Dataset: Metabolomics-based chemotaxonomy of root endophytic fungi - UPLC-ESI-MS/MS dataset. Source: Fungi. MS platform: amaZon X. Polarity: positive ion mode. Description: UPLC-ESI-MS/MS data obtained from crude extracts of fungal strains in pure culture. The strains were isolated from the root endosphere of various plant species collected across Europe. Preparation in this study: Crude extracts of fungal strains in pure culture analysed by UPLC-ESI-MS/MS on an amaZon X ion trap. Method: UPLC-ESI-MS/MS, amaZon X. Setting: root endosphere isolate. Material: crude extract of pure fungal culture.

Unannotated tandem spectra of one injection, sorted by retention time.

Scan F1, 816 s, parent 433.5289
[137.0746,14%]
[190.8967,22%]
[208.9906,19%]
[308.1794,14%]
[310.0533,38%]
[335.2391,13%]
[375.2094,37%]
[410.3090,19%]
[413.2719,65%]
[413.8654,51%]
[414.3334,45%]
[415.2690,100%]
[416.2094,27%]
[417.8409,52%]

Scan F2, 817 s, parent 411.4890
[173.1009,9%]
[191.0776,8%]
[229.1074,11%]
[269.1656,26%]
[283.1437,13%]
[285.1728,10%]
[287.1144,12%]
[309.1918,6%]
[323.2118,8%]
[341.1824,10%]
[353.2664,100%]
[354.2401,27%]
[375.2577,7%]
[393.2937,18%]

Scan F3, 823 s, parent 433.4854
[188.1780,10%]
[292.0942,8%]
[321.3289,11%]
[329.0531,12%]
[330.8653,9%]
[386.3298,10%]
[392.0220,12%]
[395.2746,10%]
[396.3250,34%]
[413.2620,17%]
[413.4988,13%]
[414.2530,100%]
[414.4149,15%]
[415.3564,54%]

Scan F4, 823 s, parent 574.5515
[259.2444,13%]
[263.2697,5%]
[276.2728,16%]
[277.2261,11%]
[280.2442,24%]
[281.2026,6%]
[376.3354,8%]
[394.4115,7%]
[510.5167,8%]
[526.4979,7%]
[538.5148,61%]
[539.4545,32%]
[556.4862,100%]
[557.4558,34%]

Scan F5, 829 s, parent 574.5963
[259.2320,10%]
[276.2455,17%]
[277.1852,7%]
[280.2645,25%]
[376.2654,7%]
[394.3043,9%]
[511.5000,6%]
[526.5198,5%]
[527.5718,5%]
[538.4948,51%]
[539.5078,26%]
[556.5037,100%]
[557.4858,31%]
[558.4628,5%]

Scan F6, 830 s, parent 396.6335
[237.1364,8%]
[241.0521,8%]
[251.1353,19%]
[269.1497,34%]
[271.2383,14%]
[293.2345,25%]
[294.1784,15%]
[297.1997,12%]
[307.1739,9%]
[311.1878,100%]
[312.2113,23%]
[325.2708,18%]
[377.2910,69%]
[378.3124,24%]

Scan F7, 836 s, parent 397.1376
[201.1319,8%]
[251.1911,26%]
[253.2535,8%]
[269.2032,36%]
[270.1607,11%]
[271.1520,14%]
[293.1772,25%]
[297.2270,10%]
[307.2438,16%]
[311.1948,100%]
[312.1666,24%]
[325.2358,21%]
[377.2707,91%]
[378.2872,32%]

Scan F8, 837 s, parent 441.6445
[207.0864,29%]
[217.1319,28%]
[235.1562,37%]
[315.1800,38%]
[316.3046,27%]
[331.2247,43%]
[345.2487,74%]
[357.2153,25%]
[395.2528,24%]
[406.3540,29%]
[422.4058,100%]
[423.3533,91%]
[424.3610,63%]
[425.2775,35%]

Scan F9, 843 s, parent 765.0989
[236.1439,21%]
[480.3331,44%]
[481.3727,13%]
[482.3688,7%]
[484.3992,100%]
[485.3963,34%]
[486.3754,5%]
[498.3005,15%]
[499.3518,5%]
[502.3613,46%]
[503.4140,11%]

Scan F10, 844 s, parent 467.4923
[163.1656,13%]
[210.1363,19%]
[225.1342,23%]
[272.1156,14%]
[294.0905,11%]
[328.3226,12%]
[337.1281,20%]
[373.2620,17%]
[374.7854,12%]
[426.2086,21%]
[427.1768,11%]
[433.7097,21%]
[448.3815,100%]
[449.4626,45%]

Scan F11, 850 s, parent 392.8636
[113.1056,15%]
[149.0126,100%]
[150.0557,15%]
[167.0143,35%]
[259.9021,5%]
[260.7933,11%]
[279.0542,63%]
[280.1259,9%]
[281.1298,20%]
[282.1656,6%]

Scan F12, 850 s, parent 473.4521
[165.0864,16%]
[175.0335,6%]
[193.0712,100%]
[194.0553,8%]
[195.0092,10%]
[211.0239,7%]
[279.2208,9%]
[361.1850,21%]
[417.2166,51%]
[418.1608,7%]
[437.2445,8%]
[455.2912,69%]
[456.2764,27%]
[457.2433,6%]

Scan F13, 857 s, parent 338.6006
[109.1478,10%]
[111.1237,7%]
[121.1469,6%]
[135.1177,7%]
[149.1111,11%]
[163.1412,10%]
[177.1600,7%]
[240.2266,8%]
[254.2151,7%]
[268.2596,7%]
[303.2813,93%]
[304.2802,23%]
[321.2953,100%]
[322.3120,25%]

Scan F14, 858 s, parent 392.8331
[149.0317,67%]
[166.9893,12%]
[251.1339,12%]
[265.1643,12%]
[267.1469,19%]
[268.1568,100%]
[269.1703,33%]
[278.8300,11%]
[279.1173,28%]
[281.1783,9%]
[309.2183,11%]
[335.2875,10%]
[373.2933,12%]
[375.2291,11%]

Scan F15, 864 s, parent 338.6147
[109.1328,7%]
[135.1175,12%]
[137.1566,6%]
[149.1392,15%]
[163.1633,7%]
[191.1631,10%]
[205.1980,7%]
[219.1596,11%]
[240.2228,7%]
[247.2081,6%]
[303.3124,100%]
[304.2959,18%]
[321.2893,97%]
[322.3301,17%]

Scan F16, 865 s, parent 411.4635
[162.0911,30%]
[190.0630,71%]
[191.0990,12%]
[267.1242,9%]
[268.1312,17%]
[269.2084,22%]
[283.1472,100%]
[284.1509,21%]
[285.1730,8%]
[288.8134,15%]
[289.0428,18%]
[392.3317,10%]
[393.2811,97%]
[394.3243,31%]

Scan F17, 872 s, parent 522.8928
[251.0676,39%]
[255.1100,15%]
[266.1435,10%]
[270.3156,97%]
[271.2816,18%]
[297.1588,66%]
[298.3705,97%]
[299.3434,12%]
[360.2606,15%]
[407.3018,31%]
[465.3295,100%]
[479.2691,13%]
[503.4979,12%]
[505.2002,21%]

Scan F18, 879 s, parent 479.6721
[197.0924,100%]
[198.0758,10%]
[209.0958,21%]
[265.1156,8%]
[298.9172,11%]
[352.9920,8%]
[355.1787,6%]
[383.8338,7%]
[433.3027,8%]
[435.1327,9%]
[457.7408,6%]
[458.0903,7%]
[461.1083,9%]
[461.3594,10%]

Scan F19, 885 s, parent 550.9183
[193.0418,8%]
[283.1809,10%]
[296.2776,4%]
[298.3424,87%]
[299.3604,24%]
[491.2903,13%]
[505.2581,6%]
[531.3031,48%]
[532.0419,9%]
[532.3822,20%]
[533.3948,7%]
[535.3507,100%]

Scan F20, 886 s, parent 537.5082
[197.1006,19%]
[213.0600,8%]
[255.1275,100%]
[256.1624,10%]
[491.4200,14%]
[492.4356,6%]

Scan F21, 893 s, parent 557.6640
[273.0977,100%]
[371.2060,56%]
[372.2520,62%]
[445.2161,26%]
[477.2541,43%]
[501.4017,27%]
[513.3073,37%]
[514.4082,35%]
[520.4261,36%]
[521.3350,30%]
[538.4349,63%]
[539.3213,35%]
[540.2665,43%]
[541.3699,36%]

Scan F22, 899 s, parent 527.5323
[197.1372,21%]
[251.1046,16%]
[255.1526,93%]
[256.1999,26%]
[327.1674,76%]
[328.0759,19%]
[433.2656,18%]
[473.5530,16%]
[482.3137,16%]
[491.3445,100%]
[509.0398,19%]
[510.4737,16%]
[511.4846,19%]
[525.4683,30%]

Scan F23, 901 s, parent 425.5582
[135.0949,9%]
[191.1064,9%]
[239.0045,10%]
[265.3104,9%]
[283.0872,9%]
[298.2303,14%]
[365.1502,10%]
[367.2189,9%]
[379.2698,12%]
[389.2327,17%]
[406.2709,20%]
[407.2643,100%]
[408.2723,39%]
[409.1060,9%]

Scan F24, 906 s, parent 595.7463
[213.0648,5%]
[255.1172,25%]
[271.1149,18%]
[313.1842,100%]
[314.1795,15%]

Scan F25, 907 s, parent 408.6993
[190.0747,27%]
[226.1453,35%]
[240.1603,18%]
[255.1039,19%]
[268.1983,37%]
[283.1172,64%]
[350.2574,100%]
[351.2309,34%]
[364.2702,46%]
[366.2913,94%]
[380.2496,45%]
[381.3035,21%]
[390.2794,50%]
[391.2768,24%]

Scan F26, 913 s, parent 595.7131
[255.1270,34%]
[256.1194,4%]
[271.0970,18%]
[313.1751,100%]
[314.1861,15%]

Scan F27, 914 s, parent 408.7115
[162.1065,24%]
[190.0473,42%]
[226.1598,12%]
[268.0733,11%]
[283.1520,100%]
[287.1196,7%]
[289.1474,12%]
[350.2932,46%]
[351.3464,8%]
[364.3031,16%]
[366.3119,38%]
[380.2834,14%]
[390.3446,13%]
[391.2487,15%]

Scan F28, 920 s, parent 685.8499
[348.1781,40%]
[349.0242,50%]
[366.3377,57%]
[402.3345,40%]
[431.1155,48%]
[432.1469,35%]
[515.1821,56%]
[515.4946,75%]
[640.0447,40%]
[640.3159,67%]
[641.2385,45%]
[647.4013,100%]
[661.5883,68%]
[681.3346,97%]

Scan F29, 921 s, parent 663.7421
[495.3159,30%]
[496.2620,17%]
[551.2831,83%]
[552.2439,39%]
[553.2551,6%]
[607.3104,100%]
[608.3069,31%]

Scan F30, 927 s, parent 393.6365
[199.0457,10%]
[211.1281,10%]
[225.0918,5%]
[251.1024,12%]
[253.1018,5%]
[267.0918,20%]
[268.1314,100%]
[269.1329,43%]
[283.2123,6%]
[309.2144,6%]
[335.2419,14%]
[375.2619,7%]
